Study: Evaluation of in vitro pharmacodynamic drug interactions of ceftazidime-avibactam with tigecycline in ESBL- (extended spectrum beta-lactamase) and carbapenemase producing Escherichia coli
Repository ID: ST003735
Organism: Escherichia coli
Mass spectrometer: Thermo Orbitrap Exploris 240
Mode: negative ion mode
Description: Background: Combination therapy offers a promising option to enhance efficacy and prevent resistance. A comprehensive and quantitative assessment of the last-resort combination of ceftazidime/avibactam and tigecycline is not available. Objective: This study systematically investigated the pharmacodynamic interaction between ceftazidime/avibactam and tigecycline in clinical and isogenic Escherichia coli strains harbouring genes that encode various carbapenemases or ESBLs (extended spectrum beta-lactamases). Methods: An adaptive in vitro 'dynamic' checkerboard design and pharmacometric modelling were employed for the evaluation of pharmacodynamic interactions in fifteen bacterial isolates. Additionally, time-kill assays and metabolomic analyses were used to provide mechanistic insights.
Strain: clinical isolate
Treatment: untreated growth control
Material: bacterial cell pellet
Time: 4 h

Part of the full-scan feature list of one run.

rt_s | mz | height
572 | 140.993 | 6.9e4
573 | 156.991 | 8.0e5
574 | 89.024 | 3.9e5
574 | 203.023 | 1.2e5
575 | 92.048 | 2.9e5
576 | 61.018 | 2.0e6
576 | 86.000 | 7.9e4
577 | 89.024 | 3.7e5
578 | 83.025 | 5.1e5
579 | 141.014 | 1.9e5
579 | 140.995 | 1.1e5
579 | 202.026 | 9.6e4
581 | 61.018 | 2.0e6
581 | 73.030 | 3.9e5
581 | 89.024 | 3.8e5
581 | 162.940 | 7.1e4
582 | 141.040 | 9.6e4
583 | 61.018 | 2.0e6
584 | 148.970 | 7.3e4
584 | 201.026 | 7.6e5
585 | 132.868 | 3.9e5
585 | 179.038 | 1.5e5
586 | 61.018 | 2.0e6
586 | 77.029 | 1.3e6
586 | 119.947 | 2.1e5
587 | 162.006 | 1.7e5
587 | 455.098 | 1.4e5
587 | 293.029 | 8.7e4
587 | 121.944 | 7.5e4
588 | 142.020 | 6.7e5
588 | 159.032 | 3.7e5
588 | 388.074 | 9.2e4
588 | 323.038 | 7.0e4
589 | 61.018 | 2.0e6
589 | 89.024 | 4.0e5
589 | 320.048 | 1.2e5
589 | 92.048 | 2.1e5
593 | 83.025 | 4.1e5
593 | 141.013 | 1.3e5
593 | 145.062 | 4.8e5
593 | 230.040 | 2.3e5
593 | 136.863 | 1.0e5
594 | 142.020 | 6.5e5
594 | 73.030 | 3.8e5
594 | 227.065 | 1.6e5
595 | 61.018 | 1.9e6
595 | 155.002 | 3.1e5
595 | 180.924 | 1.4e5
596 | 61.018 | 2.0e6
597 | 155.002 | 3.5e5
598 | 83.025 | 3.9e5
598 | 134.866 | 1.3e5
599 | 217.003 | 5.4e5
599 | 89.024 | 4.0e5
599 | 61.018 | 2.0e6
600 | 132.868 | 4.2e5
600 | 134.865 | 2.2e5
601 | 125.043 | 3.5e5
601 | 284.137 | 2.2e5
601 | 130.992 | 1.6e5
601 | 179.038 | 1.6e5
601 | 136.863 | 1.2e5
603 | 203.023 | 1.1e5
603 | 242.086 | 1.0e5
604 | 89.024 | 4.2e5
605 | 136.863 | 9.6e4
606 | 108.042 | 8.0e5
606 | 83.025 | 3.9e5
606 | 141.019 | 2.2e5
606 | 61.018 | 2.0e6
606 | 155.002 | 3.3e5
606 | 250.982 | 1.3e5
607 | 141.014 | 1.1e5
608 | 123.902 | 2.0e5
608 | 179.038 | 1.6e5
609 | 179.056 | 1.2e5
609 | 251.077 | 7.0e4
610 | 61.018 | 2.0e6
610 | 291.114 | 1.7e5
610 | 272.049 | 8.4e4
610 | 160.082 | 1.9e6
610 | 239.074 | 8.9e5
610 | 190.046 | 7.6e5
610 | 77.029 | 5.4e5
610 | 245.060 | 4.3e5
610 | 154.062 | 1.2e5
610 | 282.008 | 1.1e5
611 | 107.039 | 1.0e5
611 | 166.001 | 1.7e5
612 | 61.018 | 2.0e6
613 | 83.025 | 3.2e5
613 | 232.925 | 1.0e5
614 | 77.029 | 4.3e5
614 | 73.030 | 4.0e5
614 | 278.001 | 1.2e5
614 | 141.014 | 8.8e4
615 | 132.868 | 3.1e5
615 | 141.013 | 7.3e4
615 | 61.018 | 2.0e6
616 | 116.929 | 1.3e5
617 | 142.020 | 4.1e5
617 | 321.050 | 2.1e5
618 | 61.018 | 2.0e6
618 | 155.002 | 3.5e5
619 | 132.868 | 3.7e5
619 | 83.025 | 3.4e5
620 | 142.020 | 3.8e5
620 | 141.019 | 1.9e5
620 | 377.092 | 1.1e5
620 | 141.021 | 8.1e4
621 | 235.974 | 1.4e5
621 | 286.912 | 7.0e4
621 | 61.018 | 2.0e6
624 | 61.018 | 1.9e6
624 | 141.019 | 1.7e5
624 | 417.572 | 7.5e4
626 | 132.868 | 3.5e5
626 | 237.062 | 7.3e4
627 | 154.948 | 7.3e4
628 | 61.018 | 2.0e6
628 | 172.958 | 2.9e5
628 | 136.863 | 9.1e4
630 | 256.130 | 1.8e6
630 | 73.030 | 3.7e5
630 | 338.134 | 1.2e5
631 | 131.035 | 2.7e5
631 | 141.019 | 1.5e5
631 | 60.017 | 8.0e4
633 | 60.018 | 8.3e4
634 | 141.018 | 1.9e5
635 | 155.002 | 4.1e5
638 | 61.018 | 1.8e6
639 | 61.018 | 2.0e6
639 | 132.868 | 3.0e5
639 | 73.030 | 4.0e5
641 | 132.868 | 3.0e5
641 | 174.089 | 1.0e5
643 | 179.038 | 1.5e5
643 | 332.147 | 7.2e4
644 | 61.018 | 1.9e6
644 | 320.092 | 7.0e4
646 | 155.002 | 4.4e5
646 | 131.035 | 2.3e5
647 | 61.018 | 2.0e6
648 | 132.868 | 2.6e5
648 | 330.061 | 9.8e4
649 | 61.018 | 2.0e6
650 | 155.002 | 4.4e5
651 | 158.939 | 2.6e5
653 | 231.099 | 2.8e5
653 | 127.001 | 4.3e5
653 | 131.035 | 3.9e5
654 | 73.030 | 4.0e5
654 | 61.018 | 1.8e6
656 | 410.564 | 2.7e5
656 | 61.018 | 2.0e6
656 | 116.929 | 4.0e5
658 | 61.018 | 1.9e6
658 | 134.895 | 4.8e5
658 | 83.025 | 3.3e5
658 | 245.114 | 7.6e5
658 | 131.035 | 4.2e5
658 | 132.868 | 3.4e5
658 | 310.102 | 1.8e5
659 | 288.120 | 1.7e6
659 | 160.082 | 6.6e5
659 | 278.019 | 1.4e5
660 | 83.025 | 3.0e5
661 | 155.002 | 4.9e5
661 | 61.018 | 2.0e6
661 | 249.055 | 1.2e6
661 | 116.929 | 4.5e5
661 | 179.038 | 1.6e5
661 | 271.037 | 1.5e5
662 | 128.035 | 8.3e4
663 | 91.030 | 7.7e4
664 | 276.023 | 3.8e5
664 | 127.001 | 3.7e5
664 | 65.015 | 1.7e5
664 | 136.863 | 9.1e4
665 | 134.895 | 4.4e5
666 | 61.018 | 2.0e6
667 | 136.892 | 1.4e5
668 | 172.958 | 2.4e5
669 | 83.025 | 3.4e5
669 | 131.035 | 2.8e5
671 | 272.883 | 1.5e5
671 | 179.038 | 1.5e5
672 | 160.082 | 7.6e5
672 | 268.086 | 4.5e5
672 | 313.931 | 7.3e4
672 | 116.929 | 5.0e5
672 | 208.935 | 1.5e5
672 | 235.954 | 8.8e4
674 | 306.148 | 1.1e5
674 | 83.025 | 4.0e5
674 | 65.015 | 2.0e5
674 | 106.041 | 2.0e5
674 | 410.062 | 1.4e5
675 | 288.066 | 1.8e5
675 | 657.124 | 1.3e5
675 | 651.116 | 1.1e5
675 | 350.041 | 9.0e4
675 | 356.172 | 8.8e4
676 | 328.059 | 1.5e6
676 | 406.002 | 1.1e6
676 | 613.160 | 5.8e5
676 | 307.074 | 5.6e5
676 | 272.089 | 5.0e5
676 | 635.142 | 4.8e5
676 | 344.033 | 4.8e5
676 | 76.520 | 1.6e5
676 | 325.991 | 1.6e5
676 | 673.098 | 8.7e4
676 | 187.025 | 7.6e4
676 | 653.139 | 5.3e5
676 | 347.053 | 9.1e4
676 | 254.078 | 8.4e4
678 | 245.114 | 3.1e5
678 | 428.059 | 2.1e5
678 | 675.121 | 1.5e5
679 | 664.117 | 2.5e5
679 | 121.089 | 9.8e4
679 | 235.954 | 8.9e4
681 | 155.002 | 5.7e5
681 | 158.912 | 3.0e5
681 | 160.912 | 2.8e5
681 | 110.985 | 1.3e5
681 | 210.932 | 7.3e4
681 | 167.878 | 6.6e5
681 | 169.877 | 6.2e5
681 | 116.929 | 5.9e5
681 | 169.875 | 1.9e5
681 | 171.874 | 1.9e5
681 | 179.038 | 1.8e5
681 | 245.060 | 7.2e4
682 | 146.966 | 8.8e5
682 | 123.902 | 2.3e5
682 | 272.883 | 1.4e5
682 | 125.900 | 9.5e4
682 | 250.982 | 9.0e4
682 | 313.931 | 7.7e4
683 | 208.935 | 1.7e5
683 | 60.018 | 1.0e5
683 | 278.001 | 8.0e4
684 | 89.024 | 3.9e5
684 | 73.568 | 9.3e4
685 | 231.024 | 1.7e5
685 | 236.040 | 9.2e4
686 | 744.105 | 2.1e5
686 | 406.002 | 1.9e5
686 | 698.078 | 7.4e4
686 | 601.078 | 7.1e4
687 | 158.939 | 4.1e5
687 | 662.603 | 3.1e5
687 | 73.568 | 2.5e5
687 | 194.997 | 7.2e4
688 | 306.040 | 2.0e5
688 | 136.863 | 7.3e4
688 | 150.059 | 5.9e5
688 | 309.040 | 9.3e4
689 | 133.014 | 3.9e5
689 | 132.868 | 2.7e5
689 | 809.154 | 2.4e5
689 | 313.033 | 1.1e5
689 | 205.035 | 8.0e4
689 | 218.067 | 7.1e4
689 | 403.556 | 9.8e5
689 | 217.083 | 4.4e5
689 | 191.020 | 3.8e5
689 | 205.995 | 1.2e5
689 | 831.136 | 1.0e5
689 | 251.988 | 7.3e4
689 | 181.976 | 7.0e4
690 | 245.971 | 1.3e6
690 | 133.052 | 8.7e5
690 | 187.984 | 6.9e5
690 | 250.988 | 6.3e5
690 | 73.030 | 4.7e5
690 | 246.971 | 1.2e5
690 | 228.049 | 1.2e5
690 | 814.171 | 1.2e5
690 | 188.984 | 8.6e4
691 | 147.049 | 1.7e6
691 | 183.971 | 1.3e6
691 | 128.035 | 1.1e6
691 | 315.081 | 8.0e5
691 | 150.059 | 7.9e5
691 | 102.056 | 6.2e5
691 | 106.070 | 5.0e5
691 | 168.028 | 4.1e5
691 | 201.981 | 2.5e5
691 | 173.045 | 2.1e5
691 | 165.960 | 1.8e5
691 | 152.060 | 1.6e5
691 | 184.971 | 1.5e5
691 | 358.054 | 1.4e5
691 | 227.961 | 1.4e5
691 | 133.992 | 9.1e4
691 | 169.974 | 8.8e4
691 | 364.062 | 7.9e4
691 | 320.098 | 7.1e5
691 | 325.115 | 2.2e5
691 | 336.072 | 2.2e5
691 | 337.063 | 2.1e5
691 | 331.055 | 2.1e5
692 | 342.080 | 2.3e5
692 | 100.934 | 1.7e5
692 | 102.038 | 1.2e5
692 | 353.037 | 1.2e5
692 | 233.066 | 8.1e4
693 | 271.094 | 3.2e5
693 | 98.025 | 2.3e5
693 | 232.977 | 7.6e4
693 | 245.114 | 2.3e5
693 | 218.942 | 1.3e5
693 | 91.055 | 1.1e5
693 | 181.051 | 1.0e5
694 | 165.019 | 4.1e5
694 | 163.040 | 3.1e5
694 | 305.079 | 3.0e5
694 | 310.096 | 1.3e5
694 | 176.843 | 1.1e5
694 | 178.843 | 8.3e4
694 | 171.006 | 9.2e4
694 | 321.053 | 7.5e4
694 | 260.008 | 7.4e4
695 | 180.991 | 8.3e4
696 | 89.024 | 3.7e5
696 | 91.050 | 2.7e5
696 | 304.979 | 1.0e5
696 | 61.018 | 2.0e6
696 | 295.077 | 5.4e5
696 | 235.969 | 2.3e5
696 | 311.051 | 1.1e5
696 | 145.983 | 1.1e5
697 | 132.030 | 1.2e6
697 | 291.063 | 1.2e5
697 | 218.047 | 8.8e4
698 | 195.906 | 3.4e5
698 | 240.029 | 7.9e4
698 | 155.002 | 5.5e5
698 | 221.021 | 4.4e5
698 | 132.900 | 1.2e5
699 | 136.892 | 7.5e5
699 | 236.953 | 6.5e5
699 | 165.019 | 4.0e5
699 | 192.911 | 1.3e5
699 | 237.953 | 1.0e5
699 | 161.914 | 7.5e4
700 | 274.105 | 2.0e5
700 | 251.985 | 1.6e5
700 | 103.004 | 9.6e4
700 | 91.030 | 8.6e4
701 | 146.966 | 3.5e5
702 | 257.068 | 8.4e4
703 | 61.018 | 2.0e6
704 | 243.062 | 4.5e5
704 | 117.929 | 7.1e4
704 | 357.004 | 4.6e5
704 | 231.099 | 4.1e5
704 | 342.056 | 1.1e5
705 | 188.057 | 5.7e5
705 | 239.067 | 4.5e5
705 | 279.060 | 2.1e5
705 | 213.088 | 1.2e5
705 | 515.163 | 1.2e5
705 | 345.011 | 9.7e4
705 | 581.113 | 8.1e4
706 | 155.002 | 5.8e5
706 | 83.025 | 3.8e5
707 | 326.092 | 1.0e5
708 | 116.929 | 6.9e5
709 | 156.991 | 5.1e5
709 | 117.019 | 1.2e6
709 | 172.958 | 2.3e5
711 | 73.030 | 1.2e6
712 | 118.023 | 5.5e5
713 | 61.018 | 1.9e6
713 | 155.002 | 5.3e5
713 | 117.036 | 7.7e4
713 | 174.041 | 5.9e5
714 | 146.966 | 1.7e6
715 | 106.041 | 1.1e5
715 | 60.020 | 9.8e4
716 | 145.051 | 9.1e4
717 | 221.004 | 1.1e5
718 | 236.978 | 9.3e4
719 | 300.992 | 2.1e5
719 | 397.037 | 8.9e4
719 | 99.009 | 1.3e6
719 | 316.966 | 1.6e5
720 | 201.997 | 1.2e6
720 | 257.028 | 1.2e6
720 | 216.945 | 8.5e5
720 | 119.024 | 5.9e5
720 | 117.037 | 4.2e5
720 | 273.002 | 2.9e5
720 | 279.010 | 2.1e5
720 | 199.023 | 1.6e5
